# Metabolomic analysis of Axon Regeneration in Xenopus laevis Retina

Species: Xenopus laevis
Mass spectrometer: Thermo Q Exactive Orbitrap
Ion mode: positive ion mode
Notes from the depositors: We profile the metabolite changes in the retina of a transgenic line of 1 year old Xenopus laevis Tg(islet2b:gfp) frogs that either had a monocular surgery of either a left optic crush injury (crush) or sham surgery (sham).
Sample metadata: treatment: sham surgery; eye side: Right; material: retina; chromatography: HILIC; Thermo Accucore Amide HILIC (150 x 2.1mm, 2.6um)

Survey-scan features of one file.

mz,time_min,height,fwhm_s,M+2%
87.7058,6.38,9.8e4,4,-
493.3117,6.38,9.6e4,4,-
544.3366,6.38,9.4e4,4,-
199.9901,6.38,9.4e4,10,-
158.9637,6.38,9.1e4,3,-
237.0298,6.38,9.0e4,10,-
170.0322,6.38,8.9e4,5,-
212.1023,6.38,8.8e4,5,-
581.3639,6.38,8.6e4,5,-
124.0868,6.38,8.1e4,3,-
195.0848,6.38,8.0e4,5,-
87.7100,6.38,7.8e4,5,-
131.0813,6.38,7.4e4,4,-
537.3380,6.38,7.0e4,5,-
87.7078,6.38,7.0e4,4,-
349.1822,6.38,6.8e4,4,-
138.1217,6.47,8.0e5,4,-
75.1003,6.47,8.0e5,4,-
232.1149,6.47,8.0e5,4,-
273.1664,6.47,6.7e5,9,-
81.0452,6.47,6.3e5,4,-
215.1248,6.47,5.8e5,4,-
100.1123,6.47,5.6e5,4,-
118.1226,6.47,5.5e5,4,-
116.0706,6.47,5.0e5,4,-
217.1041,6.47,4.7e5,4,-
210.1330,6.47,4.2e5,9,-
95.0607,6.47,4.2e5,4,-
255.1559,6.47,4.0e5,4,-
222.1694,6.47,3.6e5,4,-
250.2005,6.47,3.2e5,4,-
125.1072,6.47,3.2e5,4,-
196.2055,6.47,3.1e5,4,-
204.1225,6.47,3.0e5,4,-
182.1899,6.47,3.0e5,4,-
111.0917,6.47,2.5e5,3,-
240.1798,6.47,2.3e5,5,-
130.1588,6.47,2.3e5,5,-
97.0399,6.47,2.2e5,5,-
279.0924,6.47,2.2e5,4,-
76.0762,6.47,2.1e5,4,-
118.0862,6.47,2.0e5,9,-
308.2422,6.47,1.9e5,5,-
212.1487,6.47,1.8e5,5,-
97.0763,6.47,1.8e5,4,-
114.1278,6.47,1.8e5,5,-
132.0030,6.47,1.7e5,8,-
122.0811,6.47,1.7e5,4,-
196.0034,6.47,1.6e5,5,-
173.0781,6.47,1.6e5,5,-
82.0530,6.47,1.6e5,5,-
278.2318,6.47,1.5e5,6,-
88.0761,6.47,1.5e5,4,-
90.0917,6.47,1.4e5,5,-
296.2423,6.47,1.3e5,5,-
158.1536,6.47,1.3e5,10,-
116.1070,6.47,1.3e5,4,-
90.0553,6.47,1.2e5,6,-
114.0662,6.47,1.1e5,9,-
268.2110,6.47,1.0e5,5,-
143.1176,6.47,1.0e5,10,-
195.1223,6.47,9.8e4,5,-
172.9793,6.47,9.8e4,9,-
251.1846,6.47,9.1e4,5,-
158.9637,6.47,8.8e4,9,-
352.1814,6.47,7.7e4,4,-
122.0963,6.47,7.6e4,6,-
88.1124,6.47,7.5e4,9,-
86.0968,6.47,7.5e4,9,-
336.2734,6.47,7.3e4,10,-
143.0482,6.47,7.2e4,9,-
179.1481,6.49,8.7e4,10,-
278.0662,6.49,7.4e4,4,-
87.7085,6.49,7.2e4,5,-
121.0162,6.52,4.6e5,5,-
106.0394,6.52,9.4e4,7,-
240.9664,6.52,8.5e4,8,-
553.3122,6.52,7.9e4,5,-
304.2989,6.54,4.2e5,5,-
332.3301,6.54,4.1e5,5,-
256.2991,6.54,3.7e5,5,-
87.0920,6.54,2.6e5,8,-
298.3095,6.54,2.3e5,5,-
313.1975,6.54,2.0e5,8,-
210.1483,6.54,1.8e5,5,-
135.0914,6.54,1.7e5,5,-
318.2912,6.54,1.5e5,5,-
121.9743,6.54,1.4e5,7,-
300.3252,6.54,1.2e5,5,-
516.3046,6.54,1.2e5,7,26
146.0685,6.54,1.2e5,6,-
115.1230,6.54,1.2e5,7,-
360.3612,6.54,1.1e5,8,-
199.0007,6.54,1.1e5,6,-
305.1561,6.54,1.0e5,8,-
141.1383,6.54,1.0e5,5,-
542.3220,6.54,8.5e4,6,-
219.1486,6.54,8.4e4,5,-
226.9508,6.54,8.0e4,7,-
349.1821,6.54,7.3e4,7,-
265.1109,6.54,7.3e4,9,-
393.2082,6.54,7.1e4,4,-
152.0563,6.54,6.9e4,5,-
243.1827,6.54,6.8e4,4,-
590.3199,6.55,4.7e5,6,10
522.3540,6.55,3.5e5,5,4
132.1017,6.55,3.2e5,5,-
202.1796,6.55,3.1e5,5,-
526.2913,6.55,2.6e5,5,-
496.3382,6.55,2.6e5,8,-
544.3363,6.55,2.4e5,6,-
494.3226,6.55,2.2e5,7,-
337.1453,6.55,1.7e5,5,-
548.2730,6.55,1.6e5,7,-
166.1070,6.55,1.5e5,5,-
261.1301,6.55,1.4e5,9,-
518.3202,6.55,1.1e5,6,-
166.0859,6.55,1.1e5,5,-
301.2841,6.55,1.0e5,8,-
606.2938,6.55,9.9e4,6,-
493.3121,6.55,9.3e4,5,-
274.1697,6.55,8.0e4,9,-
789.4041,6.55,7.0e4,6,-
106.0864,6.57,2.0e5,10,-
103.1313,6.57,1.5e5,6,-
342.1008,6.57,1.2e5,8,-
568.3381,6.66,3.4e5,7,-
522.3539,6.66,1.1e5,7,-
81.0452,6.66,1.0e5,6,-
526.2913,6.66,8.1e4,7,-
496.3382,6.66,7.6e4,7,-
79.9902,6.68,3.1e5,7,-
590.3199,6.69,1.3e5,6,-
83.0609,6.75,6.8e5,3,-
217.1043,6.75,6.0e5,4,-
132.0766,6.75,5.5e5,4,2
232.1151,6.75,5.2e5,4,-
100.1124,6.75,5.1e5,4,-
118.1227,6.75,4.8e5,4,-
162.1122,6.75,4.7e5,4,-
215.1250,6.75,4.6e5,4,-
256.2993,6.75,4.6e5,4,-
111.0919,6.75,4.2e5,4,-
138.1219,6.75,4.0e5,4,-
196.2056,6.75,3.7e5,4,-
198.0887,6.75,3.5e5,4,-
255.1561,6.75,3.1e5,4,-
210.1332,6.75,3.1e5,4,-
125.1073,6.75,3.0e5,4,-
182.1900,6.75,2.9e5,4,-
304.2991,6.75,2.8e5,4,-
313.1977,6.75,2.7e5,4,-
116.0707,6.75,2.7e5,4,-
97.0764,6.75,2.6e5,4,-
279.0927,6.75,2.5e5,4,-
202.1798,6.75,2.4e5,4,-
332.3303,6.75,2.4e5,4,-
130.1589,6.75,2.3e5,4,-
132.1018,6.75,2.3e5,4,-
298.3098,6.75,2.3e5,4,-
240.1800,6.75,2.1e5,4,-
250.2008,6.75,2.0e5,4,-
95.0608,6.75,1.9e5,4,-
76.0763,6.75,1.8e5,4,-
261.1303,6.75,1.8e5,4,-
196.0036,6.75,1.7e5,4,-
275.2225,6.75,1.7e5,4,-
114.1278,6.75,1.7e5,4,-
318.2915,6.75,1.6e5,4,27
222.1695,6.75,1.6e5,4,14
278.2320,6.75,1.6e5,4,-
154.0584,6.75,1.5e5,4,-
86.0969,6.75,1.5e5,4,-
173.0782,6.75,1.4e5,4,-
352.1816,6.75,1.4e5,4,-
166.1071,6.75,1.4e5,4,-
90.0918,6.75,1.3e5,4,-
106.0865,6.75,1.3e5,4,-
147.0762,6.75,1.3e5,4,-
123.0791,6.75,1.3e5,4,-
204.1227,6.75,1.3e5,4,-
122.0812,6.75,1.2e5,4,-
88.0762,6.75,1.2e5,4,-
331.2082,6.75,1.2e5,4,-
139.1228,6.75,1.2e5,4,-
337.1455,6.75,1.2e5,4,-
296.2425,6.75,1.2e5,4,-
118.0863,6.75,1.1e5,4,-
212.1488,6.75,1.1e5,4,-
300.3255,6.75,1.1e5,4,-
158.1537,6.75,1.0e5,4,-
146.1173,6.75,1.0e5,4,-
301.2843,6.75,9.9e4,4,-
121.9744,6.75,9.9e4,4,-
305.1563,6.75,9.6e4,4,-
75.0940,6.75,9.5e4,4,-
90.9771,6.75,9.4e4,5,-
88.1125,6.75,9.0e4,4,-
168.1129,6.75,8.9e4,4,-
143.1177,6.75,8.5e4,4,-
97.0400,6.75,8.5e4,4,-
158.9639,6.75,8.2e4,5,-
172.9795,6.75,8.1e4,4,-
80.9484,6.75,8.0e4,6,-
324.1504,6.75,7.9e4,4,-
360.3617,6.75,7.9e4,4,-
329.3154,6.75,7.7e4,4,-
425.2860,6.75,7.3e4,7,-
251.1848,6.75,7.1e4,4,-
196.1442,6.75,7.1e4,4,-
79.9902,6.83,2.7e5,4,-
144.9818,6.85,7.4e5,5,48
215.1249,6.85,5.6e5,4,-
232.1150,6.85,5.1e5,4,-
118.1227,6.85,4.6e5,4,-
132.0766,6.85,4.4e5,4,-
100.1124,6.85,4.4e5,5,-
162.1121,6.85,4.3e5,4,-
258.1094,6.85,4.1e5,4,-
102.0916,6.85,3.6e5,5,-
255.1560,6.85,3.5e5,4,-
210.1331,6.85,3.3e5,4,-
138.1218,6.85,3.2e5,4,-
298.3096,6.85,3.2e5,4,-
125.1072,6.85,3.0e5,4,-
261.1302,6.85,2.7e5,4,-
240.1799,6.85,2.7e5,4,-
202.1797,6.85,2.7e5,4,-
198.0885,6.85,2.7e5,5,-
97.0763,6.85,2.6e5,4,-
250.2006,6.85,2.5e5,4,-
130.1589,6.85,2.3e5,4,-
279.0926,6.85,2.2e5,4,-
132.1017,6.85,2.1e5,5,-
222.1694,6.85,2.1e5,4,-
114.1278,6.85,2.0e5,4,-
86.0969,6.85,2.0e5,5,-
278.2318,6.85,2.0e5,4,-
116.0706,6.85,1.8e5,4,-
352.1814,6.85,1.6e5,4,-
81.0452,6.85,1.5e5,5,-
296.2423,6.85,1.4e5,6,-
95.0607,6.85,1.4e5,5,-
196.0035,6.85,1.3e5,4,-
90.0917,6.85,1.3e5,4,-
146.1172,6.85,1.2e5,4,-
212.1487,6.85,1.2e5,4,-
301.2841,6.85,1.2e5,6,-
280.0912,6.85,1.1e5,10,-
106.0864,6.85,1.1e5,5,-
158.1536,6.85,1.1e5,4,-
76.0762,6.85,1.1e5,5,-
88.1125,6.85,1.1e5,4,-
88.0761,6.85,1.0e5,6,-
196.1440,6.85,9.6e4,4,-
336.2734,6.85,9.4e4,6,-
204.1226,6.85,9.2e4,4,-
268.2111,6.85,8.6e4,4,-
251.1846,6.85,8.3e4,4,-
75.0940,6.85,8.2e4,5,-
123.0790,6.85,8.1e4,5,-
324.1503,6.85,7.7e4,4,-
143.1176,6.85,7.7e4,5,-
158.9638,6.85,7.6e4,5,-
118.0862,6.85,7.6e4,6,-
97.0400,6.85,7.2e4,6,-
116.1071,6.85,6.9e4,5,-
132.0030,6.85,6.9e4,12,-
87.0920,6.87,2.4e5,4,-
115.1229,6.87,1.8e5,3,-
173.0781,6.87,1.4e5,6,-
141.1383,6.87,7.1e4,5,-
79.9902,6.92,5.3e5,7,-
425.2858,6.92,3.6e5,5,-
331.2080,6.92,3.4e5,6,-
590.3198,6.92,3.0e5,5,-
568.3381,6.92,2.9e5,6,-
342.1006,6.92,1.6e5,5,-
393.2082,6.92,1.6e5,7,-
154.0583,6.92,1.5e5,10,-
537.3382,6.92,1.4e5,7,-
301.0743,6.92,1.4e5,7,-
493.3121,6.92,1.3e5,9,-
581.3642,6.92,1.2e5,7,-
625.3903,6.92,1.2e5,7,-
437.2343,6.92,1.1e5,5,-
548.2730,6.92,9.9e4,6,-
449.2861,6.92,9.1e4,9,-
526.2912,6.92,8.2e4,10,-
544.3364,6.92,7.1e4,7,-
353.1443,6.92,7.0e4,10,-
111.0918,6.96,6.2e5,3,-
256.2991,6.96,6.2e5,4,-
255.1560,6.96,5.6e5,3,-
100.1123,6.96,5.4e5,3,-
146.9800,6.96,5.2e5,3,-
102.0916,6.96,5.2e5,3,4
196.2055,6.96,5.0e5,5,-
118.1227,6.96,3.9e5,3,-
97.0763,6.96,3.6e5,3,-
86.0969,6.96,2.9e5,3,-
318.2914,6.96,2.1e5,4,31
138.1218,6.96,1.9e5,4,-
139.1227,6.96,1.8e5,10,-
106.0864,6.96,1.7e5,4,-
81.0452,6.96,1.7e5,3,-
95.0607,6.96,1.6e5,3,-
300.3253,6.96,1.5e5,4,-
88.1125,6.96,1.5e5,3,-
90.0917,6.96,1.5e5,3,-
196.0035,6.96,1.4e5,3,-
103.1313,6.96,1.3e5,4,-
122.0811,6.96,1.3e5,10,-
121.9744,6.96,1.3e5,5,-
116.0707,6.96,1.3e5,3,-
166.1070,6.96,1.2e5,6,-
76.0762,6.96,1.1e5,4,-
329.3153,6.96,1.1e5,3,-
88.0761,6.96,1.1e5,4,-
168.1128,6.96,1.1e5,3,-
146.1173,6.96,1.1e5,3,-
241.0489,6.96,1.0e5,5,-
227.1247,6.96,9.9e4,4,-
147.0761,6.96,9.3e4,5,-
85.0765,6.96,8.7e4,5,-
203.1750,6.96,8.4e4,3,-
123.0790,6.96,8.3e4,3,-
97.0400,6.96,8.2e4,3,-
143.1177,6.96,8.0e4,3,-
178.1223,6.96,7.7e4,5,-
158.9638,6.96,7.5e4,4,-
172.9794,6.96,7.5e4,5,-
69.0453,6.96,6.9e4,12,-
313.1976,6.97,6.6e5,5,-
215.1250,6.97,5.8e5,3,-
304.2990,6.97,4.4e5,5,-
298.3096,6.97,3.9e5,5,-
182.1900,6.97,3.7e5,5,-
261.1301,6.97,3.5e5,6,-
332.3302,6.97,3.3e5,5,-
125.1073,6.97,3.0e5,3,-
132.0765,6.97,2.7e5,6,-
202.1797,6.97,2.6e5,3,-
305.1561,6.97,2.4e5,6,-
240.1800,6.97,2.4e5,3,-
250.2007,6.97,2.4e5,3,-
275.2223,6.97,2.1e5,4,-
278.2319,6.97,1.9e5,3,-
222.1694,6.97,1.7e5,4,-
352.1816,6.97,1.6e5,3,-
337.1454,6.97,1.6e5,6,-
296.2424,6.97,1.6e5,3,-
173.0781,6.97,1.6e5,3,-
349.1821,6.97,1.6e5,6,-
308.2422,6.97,1.3e5,6,-
271.1508,6.97,1.1e5,9,-
336.2735,6.97,1.0e5,3,-
196.1440,6.97,9.6e4,3,-
341.2652,6.97,8.1e4,9,-
315.1770,6.97,7.4e4,10,-
204.1226,6.97,7.0e4,4,-
144.9818,7.08,4.6e5,7,-
113.1074,7.08,4.2e5,14,-
102.1279,7.08,3.1e5,12,-
217.1041,7.08,3.0e5,4,-
256.2991,7.08,2.2e5,7,-
146.9800,7.08,2.0e5,10,-
255.1559,7.08,1.9e5,13,-
215.1248,7.08,1.7e5,13,-
232.1149,7.08,1.7e5,7,-
298.3095,7.08,1.2e5,13,-
111.0917,7.08,1.1e5,14,-
332.3301,7.08,1.1e5,7,-
125.1072,7.08,9.7e4,14,-
118.1226,7.08,8.7e4,7,-
210.1330,7.08,7.4e4,7,-
240.1798,7.08,6.8e4,12,-
273.1663,7.10,5.6e5,6,1
313.1975,7.10,3.6e5,6,-
331.2080,7.10,2.3e5,4,-
196.2055,7.10,1.9e5,7,-
261.1301,7.10,1.8e5,5,-
304.2989,7.10,1.5e5,8,-
182.1899,7.10,1.3e5,8,-
425.2859,7.10,1.2e5,4,-
79.9902,7.10,1.2e5,6,-
305.1561,7.10,1.1e5,7,-
349.1821,7.10,7.0e4,5,-
100.1123,7.13,8.0e4,9,-
83.0608,7.18,2.0e5,12,-
102.0915,7.20,1.7e5,4,-
79.9901,7.20,1.7e5,4,-
86.0968,7.20,8.5e4,8,-
79.9902,7.29,7.2e4,3,-
74.0969,7.31,4.5e5,4,-
102.0916,7.36,1.2e5,3,-
232.1149,7.36,7.3e4,4,-
255.1559,7.36,6.9e4,4,-
74.0969,7.39,4.0e5,4,-
102.0915,7.46,1.0e5,5,-
